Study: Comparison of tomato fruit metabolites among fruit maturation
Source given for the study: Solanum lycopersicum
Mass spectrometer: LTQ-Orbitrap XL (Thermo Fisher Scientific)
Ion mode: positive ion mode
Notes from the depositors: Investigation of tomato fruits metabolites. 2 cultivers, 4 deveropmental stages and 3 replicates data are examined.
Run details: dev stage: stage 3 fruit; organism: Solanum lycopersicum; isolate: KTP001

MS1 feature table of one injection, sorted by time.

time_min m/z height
0.26 125.096 4.1e4
0.38 327.050 4.2e4
0.38 578.283 3.7e4
0.45 141.959 2.6e5
0.45 578.049 4.1e4
0.60 121.122 3.0e5
0.70 187.082 2.0e5
0.70 578.202 1.6e5
0.70 255.939 1.2e5
0.70 199.262 1.0e5
0.70 472.248 9.1e4
0.70 578.269 8.9e4
0.70 199.348 5.9e4
0.70 140.962 5.6e4
0.70 199.245 5.3e4
0.70 578.152 5.2e4
0.72 102.970 3.0e5
0.72 337.969 2.9e5
0.72 102.034 2.7e5
0.72 145.017 2.6e5
0.72 261.031 2.5e5
0.72 496.909 2.5e5
0.72 218.984 2.5e5
0.72 186.044 2.5e5
0.72 309.974 2.4e5
0.72 327.038 2.4e5
0.72 296.943 2.2e5
0.72 152.032 2.0e5
0.72 398.906 1.9e5
0.72 227.984 1.8e5
0.72 578.411 1.7e5
0.72 160.993 1.7e5
0.72 189.097 1.5e5
0.72 228.968 1.5e5
0.72 112.112 1.4e5
0.72 143.997 1.3e5
0.72 122.532 1.2e5
0.72 231.035 1.2e5
0.72 578.352 1.2e5
0.72 314.918 1.2e5
0.72 143.050 1.2e5
0.72 286.958 1.1e5
0.72 214.918 1.1e5
0.72 113.532 1.1e5
0.72 298.940 9.8e4
0.72 311.972 9.1e4
0.72 124.024 9.0e4
0.72 174.025 8.6e4
0.72 129.979 8.5e4
0.72 197.041 7.7e4
0.72 190.097 7.5e4
0.72 190.030 7.5e4
0.72 680.035 6.8e4
0.72 198.478 6.8e4
0.72 190.026 6.4e4
0.72 346.957 6.1e4
0.72 190.091 6.0e4
0.72 190.016 5.8e4
0.72 793.901 5.4e4
0.72 130.526 4.0e4
0.74 122.537 2.4e5
0.74 249.045 2.0e5
0.74 327.048 1.7e5
0.74 190.067 1.6e5
0.74 578.325 1.5e5
0.74 190.060 1.5e5
0.74 190.052 1.4e5
0.74 190.064 1.3e5
0.74 190.056 1.3e5
0.74 190.071 1.2e5
0.74 190.084 1.2e5
0.74 190.075 1.2e5
0.74 190.049 1.2e5
0.74 578.402 1.2e5
0.74 190.035 1.0e5
0.74 198.472 1.0e5
0.74 149.953 9.8e4
0.74 213.024 9.7e4
0.74 190.088 8.5e4
0.74 263.933 7.7e4
0.74 578.129 7.6e4
0.74 190.023 6.4e4
0.74 104.526 6.3e4
0.74 199.280 6.2e4
0.74 125.038 6.1e4
0.74 199.285 6.1e4
0.74 199.259 6.0e4
0.74 190.100 5.3e4
0.74 797.069 5.1e4
0.74 190.019 4.9e4
0.74 190.012 4.8e4
0.74 190.104 4.3e4
0.74 199.276 4.3e4
0.74 199.248 3.7e4
0.76 578.113 1.3e5
0.76 327.053 1.1e5
0.76 198.469 5.4e4
0.76 183.958 3.6e4
0.79 110.071 1.0e5
0.81 273.136 2.2e5
0.81 429.240 1.2e5
0.81 234.181 1.2e5
0.81 465.041 8.3e4
0.81 225.052 5.5e4
0.83 194.033 1.9e5
0.83 211.955 1.3e5
0.83 578.221 5.6e4
0.85 175.144 2.4e5
0.85 578.368 9.5e4
0.87 186.016 2.2e5
0.87 199.272 1.7e5
0.87 546.597 1.2e5
0.87 123.594 6.1e4
0.87 577.922 5.1e4
0.87 198.482 4.1e4
0.89 203.150 3.0e5
0.89 399.145 2.2e5
0.89 327.039 1.5e5
0.89 279.048 1.2e5
0.89 179.129 1.2e5
0.89 365.105 6.5e4
0.89 198.475 5.8e4
0.91 129.066 3.0e5
0.91 176.103 2.8e5
0.91 187.108 1.9e5
0.91 351.069 1.9e5
0.91 289.092 1.6e5
0.91 263.016 1.5e5
0.91 157.061 1.5e5
0.91 260.053 1.5e5
0.91 307.043 1.3e5
0.91 122.027 1.2e5
0.91 190.041 1.1e5
0.91 201.016 8.7e4
0.91 578.249 7.7e4
0.91 578.014 7.5e4
0.91 270.118 5.4e4
0.91 793.890 5.0e4
0.94 174.076 3.0e5
0.94 162.076 3.0e5
0.94 101.071 2.9e5
0.94 204.087 2.4e5
0.94 199.269 2.1e5
0.94 256.129 1.9e5
0.94 147.071 1.7e5
0.94 119.016 1.7e5
0.94 144.066 1.7e5
0.94 393.043 1.6e5
0.94 543.132 1.5e5
0.94 148.097 1.4e5
0.94 284.099 1.4e5
0.94 101.060 1.3e5
0.94 578.036 1.3e5
0.94 377.048 1.2e5
0.94 460.202 1.2e5
0.94 190.045 1.2e5
0.94 126.091 1.1e5
0.94 578.156 1.1e5
0.94 152.071 1.0e5
0.94 222.097 9.7e4
0.94 457.080 8.5e4
0.94 190.081 8.4e4
0.94 578.079 8.3e4
0.94 206.102 8.1e4
0.94 277.032 7.9e4
0.94 136.043 7.7e4
0.94 301.043 7.7e4
0.94 578.095 7.7e4
0.94 309.129 7.0e4
0.94 276.119 6.9e4
0.94 158.081 6.3e4
0.94 658.193 5.8e4
0.94 199.188 5.8e4
0.94 126.066 5.4e4
0.94 335.814 5.0e4
0.94 199.351 5.0e4
0.94 241.155 4.6e4
0.94 218.102 4.5e4
0.94 574.110 4.3e4
0.96 184.073 2.5e5
0.96 129.018 2.1e5
0.96 177.039 1.9e5
0.96 128.071 1.4e5
0.96 578.238 1.4e5
0.96 578.262 1.4e5
0.96 578.171 9.6e4
0.96 578.183 9.4e4
0.96 152.054 8.9e4
0.96 472.247 8.9e4
0.96 250.039 8.2e4
0.96 126.055 7.5e4
0.96 578.358 6.6e4
0.96 109.028 6.6e4
0.96 223.118 6.6e4
0.96 340.087 6.2e4
0.96 128.042 4.5e4
0.96 658.203 4.1e4
0.96 425.016 3.5e4
0.98 138.091 1.8e5
0.98 159.076 1.4e5
0.98 166.058 1.3e5
0.98 190.078 1.0e5
0.98 190.037 9.9e4
0.98 578.456 9.7e4
0.98 578.227 8.4e4
0.98 326.072 7.3e4
0.98 578.393 6.9e4
0.98 168.088 6.6e4
0.98 131.034 6.6e4
0.98 131.047 6.4e4
0.98 190.093 6.3e4
0.98 578.315 6.2e4
0.98 615.038 4.6e4
0.98 190.008 3.5e4
1.00 230.998 2.6e5
1.00 230.983 2.5e5
1.00 149.058 7.6e4
1.00 198.477 6.5e4
1.00 140.071 4.7e4
1.00 304.150 3.7e4
1.02 498.929 1.7e5
1.02 231.001 1.3e5
1.02 332.074 1.0e5
1.02 578.333 1.0e5
1.02 199.264 9.4e4
1.02 690.956 9.3e4
1.02 578.269 9.3e4
1.02 147.067 8.6e4
1.02 578.138 8.4e4
1.02 230.972 7.2e4
1.02 190.107 4.4e4
1.02 229.155 4.2e4
1.02 653.001 3.7e4
1.04 395.067 2.6e5
1.04 146.081 2.1e5
1.04 195.088 1.9e5
1.04 407.031 1.6e5
1.04 294.118 6.6e4
1.04 444.986 6.0e4
1.04 298.993 3.4e4
1.06 135.048 8.9e4
1.06 166.086 6.4e4
1.06 578.423 6.2e4
1.06 578.445 5.5e4
1.06 110.060 4.0e4
1.06 578.493 3.9e4
1.08 230.985 2.5e5
1.08 176.092 1.9e5
1.08 327.033 1.4e5
1.08 164.063 6.8e4
1.08 578.382 6.5e4
1.08 214.011 5.9e4
1.08 557.120 5.8e4
1.08 312.165 5.3e4
1.08 261.037 5.0e4
1.08 578.410 4.3e4
1.08 214.048 4.1e4
1.08 199.274 3.4e4
1.10 230.999 7.4e4
1.10 302.039 6.2e4
1.10 578.474 3.9e4
1.10 578.542 3.6e4
1.10 767.158 3.6e4
1.11 575.130 1.1e5
1.11 474.218 7.4e4
1.11 335.074 4.3e4
1.11 397.064 4.1e4
1.13 195.088 1.9e5
1.13 226.011 1.5e5
1.13 343.123 1.4e5
1.13 619.044 6.5e4
1.13 578.464 5.0e4
1.13 259.081 4.9e4
1.13 271.081 3.8e4
1.13 181.090 3.7e4
1.13 307.102 3.4e4
1.15 603.072 7.7e4
1.15 296.058 6.3e4
1.15 211.133 3.9e4
1.17 337.061 4.0e4
1.17 810.917 3.4e4
1.19 340.124 2.0e5
1.19 327.040 8.4e4
1.19 607.081 5.1e4
1.19 284.018 4.0e4
1.21 214.995 9.0e4
1.21 146.053 8.1e4
1.21 325.043 7.1e4
1.21 175.060 5.5e4
1.21 428.037 4.4e4
1.21 309.004 4.3e4
1.21 280.071 3.9e4
1.21 181.071 3.8e4
1.23 106.050 9.4e4
1.23 327.046 8.5e4
1.23 294.042 3.6e4
1.23 337.090 3.6e4
1.25 113.023 6.3e4
1.25 129.055 6.3e4
1.27 112.051 2.5e5
1.27 256.082 2.0e5
1.27 238.092 1.4e5
1.27 244.093 1.3e5
1.27 337.076 9.2e4
1.27 578.216 5.9e4
1.27 324.059 5.8e4
1.27 339.092 5.4e4
1.27 114.055 3.7e4
1.30 385.061 2.8e5
1.30 123.047 2.3e5
1.30 364.065 2.2e5
1.30 664.116 1.7e5
1.30 256.129 1.6e5
1.30 332.134 1.6e5
1.30 162.022 1.6e5
1.30 136.062 1.5e5
1.30 307.083 1.4e5
1.30 482.107 1.4e5
1.30 321.093 1.2e5
1.30 324.050 1.2e5
1.30 372.114 1.2e5
1.30 250.038 1.1e5
1.30 154.086 1.1e5
1.30 263.087 1.1e5
1.30 172.060 1.1e5
1.30 330.118 1.0e5
1.30 309.088 9.4e4
1.30 105.037 9.4e4
1.30 123.055 9.2e4
1.30 282.120 7.2e4
1.30 470.144 6.9e4
1.30 578.310 6.5e4
1.30 168.066 6.2e4
1.30 126.091 6.1e4
1.30 578.256 6.0e4
1.30 160.061 5.9e4
1.30 117.055 5.7e4
1.30 111.044 5.7e4
1.30 135.028 4.3e4
1.30 233.113 3.5e4
1.30 107.070 3.4e4
1.32 162.076 3.1e5
1.32 188.092 1.3e5
1.32 152.071 1.2e5
1.32 164.074 8.3e4
1.32 578.170 7.3e4
1.32 238.071 6.4e4
1.32 274.092 6.2e4
1.32 504.266 5.3e4
1.32 198.480 4.0e4
1.34 438.980 2.9e5
1.34 423.017 1.8e5
1.34 407.031 1.4e5
1.34 599.058 1.3e5
1.34 210.064 9.1e4
1.34 578.139 6.0e4
1.34 113.060 4.8e4
1.34 437.973 4.1e4
1.34 229.155 4.0e4
1.34 181.122 3.4e4
1.36 308.021 1.3e5
1.36 615.035 1.3e5
1.36 173.140 1.1e5
1.36 314.145 9.1e4
1.36 212.008 7.6e4
1.36 327.012 7.4e4
1.36 344.091 6.9e4
1.36 578.300 5.1e4
1.36 236.176 4.8e4
1.36 601.048 3.7e4
1.38 284.134 1.2e5
1.38 166.072 1.0e5
1.38 437.104 9.8e4
1.38 305.063 8.5e4
1.38 578.152 8.0e4
1.40 176.055 1.6e5
1.40 194.085 8.0e4
1.40 221.092 7.8e4
1.40 158.045 7.2e4
1.40 105.055 6.4e4
1.40 287.980 6.0e4
1.40 198.485 3.9e4
1.40 261.144 3.7e4
1.42 132.097 2.3e5
1.42 132.090 1.5e5
1.42 132.119 9.3e4
1.42 132.083 8.5e4
1.42 398.202 8.5e4
1.42 577.879 6.2e4
1.42 460.973 5.4e4
1.42 214.011 4.3e4
1.42 457.078 4.1e4
1.42 149.023 4.0e4
1.44 133.099 2.1e5
1.44 132.092 1.4e5
1.44 132.089 1.2e5
1.44 327.027 1.2e5
1.44 277.092 9.2e4
1.44 132.124 9.1e4
1.44 132.080 8.3e4
